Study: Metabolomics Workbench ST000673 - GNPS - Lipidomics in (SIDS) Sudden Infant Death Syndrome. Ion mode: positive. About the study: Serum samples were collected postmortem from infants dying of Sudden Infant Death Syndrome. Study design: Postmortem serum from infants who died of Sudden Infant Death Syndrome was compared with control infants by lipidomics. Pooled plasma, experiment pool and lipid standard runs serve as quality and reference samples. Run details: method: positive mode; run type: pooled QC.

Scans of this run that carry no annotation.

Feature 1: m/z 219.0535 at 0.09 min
strong (>30%): 98.9722 158.9903
medium (5-30%): 54.9861 159.0259 203.1357
weak (<5%): 99.9746

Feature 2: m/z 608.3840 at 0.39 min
strong (>30%): 510.2583 526.2291
medium (5-30%): 112.8940 114.8919 136.9399 165.9656 166.9484 177.1152 218.9415 234.9165 236.9132 294.8755 310.8459 312.8416 314.9050 316.9201 330.9542 332.8868 334.8937 346.9243 351.1028 428.9353 506.8052 509.2816 510.8574 510.9332 559.2985 575.6649

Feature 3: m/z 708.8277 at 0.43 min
strong (>30%): 234.9164 316.9194 332.8929 414.8972 512.8691 610.8450 708.8273
medium (5-30%): 136.9400 218.9432 430.8635 528.8469 611.3428
weak (<5%): 414.9720 610.9168 626.8165 659.8989

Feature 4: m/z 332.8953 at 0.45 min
strong (>30%): 136.9399 234.9169 332.8938

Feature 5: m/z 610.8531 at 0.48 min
strong (>30%): 136.9414 218.9414 234.9184 414.8965 425.1321 476.1807 512.8698
medium (5-30%): 89.0644 133.0867 145.1234 147.0993 233.0336 316.9093 316.9274 332.8905 332.9019 404.2040 411.1317 426.1261 426.1457 513.0046 513.1709 549.0531 549.2020 550.6517 550.8090 562.1755 602.4273

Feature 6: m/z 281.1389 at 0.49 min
strong (>30%): 107.0866 135.0804
medium (5-30%): 69.0332 91.0540 119.0869 129.0537 133.0641 136.9390 138.9765 147.0677 193.1146 195.1082 197.1009 198.1227 221.0402 227.1944 263.1632 264.1977
weak (<5%): 77.0445 84.0805 85.0298 105.0689 136.9758 221.0276 222.9126 246.1228 263.1977 263.2141

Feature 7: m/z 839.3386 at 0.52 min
strong (>30%): 425.1360 453.1663
medium (5-30%): 839.3398

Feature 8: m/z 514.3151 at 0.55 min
strong (>30%): 514.3159
medium (5-30%): 100.1134 119.0862 415.2122
weak (<5%): 83.0871 135.0800 281.1394 295.1195 454.1600 497.3143

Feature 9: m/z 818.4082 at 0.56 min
strong (>30%): 415.2116 432.2386
medium (5-30%): 119.0858 281.1376 387.1797 404.2069 818.4109

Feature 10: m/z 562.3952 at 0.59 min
strong (>30%): 527.3548 545.3684 562.3903
medium (5-30%): 257.1764 271.1913 357.2641 415.2108 441.2840
weak (<5%): 119.0852 147.1120 148.0601 171.1008 343.2492

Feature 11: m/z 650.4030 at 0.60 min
strong (>30%): 219.1746 650.4075
medium (5-30%): 119.0866 415.2132
weak (<5%): 203.1428 432.2481 437.1936 438.1977 453.1665 454.1705

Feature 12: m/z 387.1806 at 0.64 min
strong (>30%): 105.0705 331.1302 387.1861
medium (5-30%): 121.0648 175.0152
weak (<5%): 119.0495 133.0653 231.0772 267.1221 275.0672 369.1680 369.2075

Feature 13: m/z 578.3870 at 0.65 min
strong (>30%): 543.3518 578.3876
medium (5-30%): 287.1846 315.2166 485.3109
weak (<5%): 171.1010 229.1434 257.1741 457.2801 561.3867

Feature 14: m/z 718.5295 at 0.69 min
strong (>30%): 718.5274
medium (5-30%): 427.2683 683.4345 701.4506
weak (<5%): 119.0850 133.0855 145.1213 159.1376 189.1493 203.1645 217.1808 257.1745 261.2033 387.1880 415.2123 432.2388 437.1943 438.1963 453.1651 513.3430 617.1819 701.5023

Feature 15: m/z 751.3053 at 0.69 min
strong (>30%): 437.1931
medium (5-30%): 337.1043 453.1663 751.3063

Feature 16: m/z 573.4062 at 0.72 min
strong (>30%): 513.1795
medium (5-30%): 159.1384 453.1572 556.4127 564.8895
weak (<5%): 89.0629 133.0878 145.1215 177.1117 203.1626 319.0888 379.1030

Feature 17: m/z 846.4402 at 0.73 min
strong (>30%): 415.2092 432.2361
medium (5-30%): 119.0855 281.1381 846.4385
weak (<5%): 135.0803 397.2013

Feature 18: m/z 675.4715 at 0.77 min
strong (>30%): 615.1851 616.1743
medium (5-30%): 437.1889 614.1780 658.4782 666.9597
weak (<5%): 159.1379 556.1633 617.1790

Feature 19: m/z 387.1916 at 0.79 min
strong (>30%): 175.0146 314.1227 331.1303 370.1851 387.1941
medium (5-30%): 83.0511 231.0781 257.0582 275.0675 313.1212
weak (<5%): 105.0711 173.1275 176.0197 201.1259 227.0450 258.0515

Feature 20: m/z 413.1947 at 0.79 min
strong (>30%): 133.0641 279.1249 413.1972
medium (5-30%): 105.0681 129.0536 135.0793 263.1277 395.1829
weak (<5%): 69.0348 396.2931 404.2998 404.7931

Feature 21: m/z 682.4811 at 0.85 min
strong (>30%): 682.4834
medium (5-30%): 622.1858 673.9747
weak (<5%): 59.0525 73.0677 89.0616 101.0987 131.1060 133.0876 145.1221 147.1022 159.1369 177.1114 189.1459 191.1293 203.1642 249.1649 349.2587 395.2565 415.2149 437.1958 505.1544 558.3788 578.1895 640.1813 646.4040 647.4279 680.2946

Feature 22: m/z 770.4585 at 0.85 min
strong (>30%): 339.2319 770.4629
medium (5-30%): 283.1693 415.2124

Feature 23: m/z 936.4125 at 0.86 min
strong (>30%): 616.1763 936.4120
medium (5-30%): 638.1586
weak (<5%): 415.2065 614.1807

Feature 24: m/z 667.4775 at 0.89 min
strong (>30%): 667.4771
medium (5-30%): 614.1821 658.9747
weak (<5%): 89.0618 131.1089 133.0886 145.1185 147.1112 159.1381 179.1295 191.1261 203.1625 205.1317 233.1776 235.1537 249.1750 270.3101 369.2410 437.1981 438.8089 453.1634 484.3560 607.2375 614.1595 630.4265 632.4303 644.4664 665.3556

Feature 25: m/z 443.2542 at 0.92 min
strong (>30%): 443.2560
medium (5-30%): 59.0630 389.3469 398.1983 407.3520
weak (<5%): 69.0717 83.0911 100.1157 119.0874 120.0896 125.0967 129.0537 133.1037 135.0795 147.1185 147.1254 162.1087 171.0979 171.1126 229.1345 257.1766 263.1191 264.1348 357.1822 371.3466 383.1203 425.3678

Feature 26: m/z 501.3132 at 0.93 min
strong (>30%): 59.0642 119.0836 419.1826
medium (5-30%): 95.0859 102.1314 133.0593 159.1086 263.1210 301.1753 335.1992 341.2433 360.2590 374.9716 375.9630 381.1407 414.1994 415.2125 419.2015 441.1397 448.3353 457.3049 483.3254 484.1155 484.3600

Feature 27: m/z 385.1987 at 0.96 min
strong (>30%): 133.0651 251.1275
medium (5-30%): 235.1356
weak (<5%): 105.0711 332.2675 367.1254 368.2805

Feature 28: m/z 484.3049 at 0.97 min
strong (>30%): 88.1135 431.3522 449.3631 467.3707 484.3032
medium (5-30%): 100.1127 327.2015 389.3410 403.3575 413.3378 421.3682
weak (<5%): 59.0525 88.0778 161.1322 173.1523 251.1311 265.2114 273.2547 279.2310 291.2312 305.2468 315.2727 317.2473 333.2726 337.2362 385.3461

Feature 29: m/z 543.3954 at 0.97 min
strong (>30%): 543.3974
medium (5-30%): 184.0746 230.2474 231.2513 456.2893 534.8836
weak (<5%): 59.0514 89.0611 100.1129 103.0777 129.1039 133.0874 145.1236 147.1010 159.1397 161.1236 185.0766 191.1219 203.1634 205.1449 249.1700 307.7321 437.1900 470.1245 508.3507 525.3035 526.1829 526.4072

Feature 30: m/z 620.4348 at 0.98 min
strong (>30%): 585.3984 620.4322
medium (5-30%): 315.2158 329.2328 343.2467 499.3260 527.3585 603.4039
weak (<5%): 413.2487 441.2886

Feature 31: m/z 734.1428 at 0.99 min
strong (>30%): 616.1760 638.1563 734.1437
medium (5-30%): 521.1426 594.1679 656.1658 674.2219
weak (<5%): 617.1787

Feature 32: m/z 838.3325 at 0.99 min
strong (>30%): 638.1555 838.3329
medium (5-30%): 521.1401 594.1696 656.1652
weak (<5%): 616.1707

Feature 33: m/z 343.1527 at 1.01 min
strong (>30%): 163.0751
medium (5-30%): 105.0330 302.1387 308.2612 343.1540
weak (<5%): 236.8603

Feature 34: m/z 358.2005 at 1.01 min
strong (>30%): 341.0941 358.2022
medium (5-30%): 91.0547 149.0222 205.0831 256.9634 309.2063 313.1474
weak (<5%): 229.0456 317.1972 323.2638 341.2619

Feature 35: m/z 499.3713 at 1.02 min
strong (>30%): 490.8554 499.3701
medium (5-30%): 59.0511 203.1632 373.9690
weak (<5%): 59.0620 89.0609 102.1277 103.0742 133.0880 145.1186 147.1047 159.1374 173.1553 189.1465 219.1500 261.2066 305.2318 314.7423 335.1224 426.2890 434.0714 439.2253 439.2667 446.3546 482.3907 491.3619 494.0186

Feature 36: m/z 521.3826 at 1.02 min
strong (>30%): 504.2357 521.3820
medium (5-30%): 159.1389 512.8683
weak (<5%): 59.0539 89.0616 103.0749 133.0839 161.1149 177.1124 189.1497 191.1301 203.1641 205.1406 217.0966 217.1784 247.1900 281.1932 339.2454 347.2944 351.2303 391.3589 448.1729 485.3888 503.2213 503.4095 504.3350 513.3814

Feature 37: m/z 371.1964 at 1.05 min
strong (>30%): 59.0628 268.2625 371.1984
medium (5-30%): 185.1324
weak (<5%): 157.1018 221.1544 354.1911

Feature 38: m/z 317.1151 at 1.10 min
strong (>30%): 317.1153
medium (5-30%): 282.2511 300.2623
weak (<5%): 58.0743 67.0571 88.1191 98.1018 102.1293 109.0994 123.1141 134.1083 153.0323 156.1464 190.1606 196.9445 222.2230 236.2343 236.2440 246.2314 254.2688 256.9563 256.9709 264.2364 281.2524 299.2554

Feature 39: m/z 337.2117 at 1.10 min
strong (>30%): 59.0637 337.2139
medium (5-30%): 133.0660 187.1142
weak (<5%): 159.1175 281.1537

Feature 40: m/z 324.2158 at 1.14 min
strong (>30%): 149.0222 279.1619 324.2155
medium (5-30%): 205.0867 279.0966 306.2557 307.2327
weak (<5%): 95.0841 139.0149 161.1361 181.0572 201.0479 219.1627 223.1054 223.1170 237.1733 264.1645 282.1448 282.1804 306.1728

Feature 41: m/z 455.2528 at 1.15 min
strong (>30%): 59.0632 455.2502
medium (5-30%): 391.3605 395.3499 401.3366 446.8305
weak (<5%): 89.0609 119.0868 121.0985 378.1786 395.1588 397.1930 419.3425 419.3643 437.3579

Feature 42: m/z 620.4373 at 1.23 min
strong (>30%): 585.4005 620.4367
medium (5-30%): 315.2165 329.2293 357.2615 499.3267 527.3539 558.2795 603.4139
weak (<5%): 441.2781 527.3757 540.4496

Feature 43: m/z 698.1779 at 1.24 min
strong (>30%): 638.1561 698.1769
medium (5-30%): 521.1386 594.1660 656.1661

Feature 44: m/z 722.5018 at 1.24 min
strong (>30%): 722.5019
medium (5-30%): 617.1774 705.4789
weak (<5%): 133.0848 175.0957 177.1075 177.1217 247.2057 273.2213 291.2307 558.1602 616.1815 619.1489 619.1769 640.4108 661.4529 662.2115

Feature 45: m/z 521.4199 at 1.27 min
strong (>30%): 184.0730
medium (5-30%): 104.1076 185.0766 503.3321
weak (<5%): 125.0004

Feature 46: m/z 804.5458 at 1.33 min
strong (>30%): 769.5065
medium (5-30%): 257.1750 343.2484 427.2686 513.3385 526.3456 683.4280 787.5142
weak (<5%): 159.1387 433.1204 617.1765

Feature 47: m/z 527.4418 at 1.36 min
strong (>30%): 386.2755 468.2802 509.2856 527.4374
medium (5-30%): 59.0635 219.1776 227.1987 355.2720 467.2731
weak (<5%): 105.0706 122.1009 131.0836 135.1138 161.0228 312.2378 338.2733 342.1869 492.3753 494.3149

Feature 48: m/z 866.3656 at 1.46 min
strong (>30%): 638.1562 866.3641
medium (5-30%): 521.1373 594.1649 656.1655

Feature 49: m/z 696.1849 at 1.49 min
strong (>30%): 636.1622 696.1859
medium (5-30%): 367.1955 368.1948 519.1417 592.1629 654.1512 660.1389
weak (<5%): 577.1650 654.1734 654.1984

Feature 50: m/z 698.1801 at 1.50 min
strong (>30%): 638.1563 698.1771
medium (5-30%): 521.1390 594.1667 656.1672

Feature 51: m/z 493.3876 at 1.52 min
strong (>30%): 363.1742 364.1756 420.2334 433.2273 449.2263 457.3703 475.3739 476.2968
medium (5-30%): 95.0870 161.0946 251.0415 259.0158 266.1699 326.1214 359.2857 363.3206 389.1754 407.1808 413.3224 433.1822 439.3361 439.3908 440.3448 449.2469 458.3760 475.3487 476.3380 476.3866
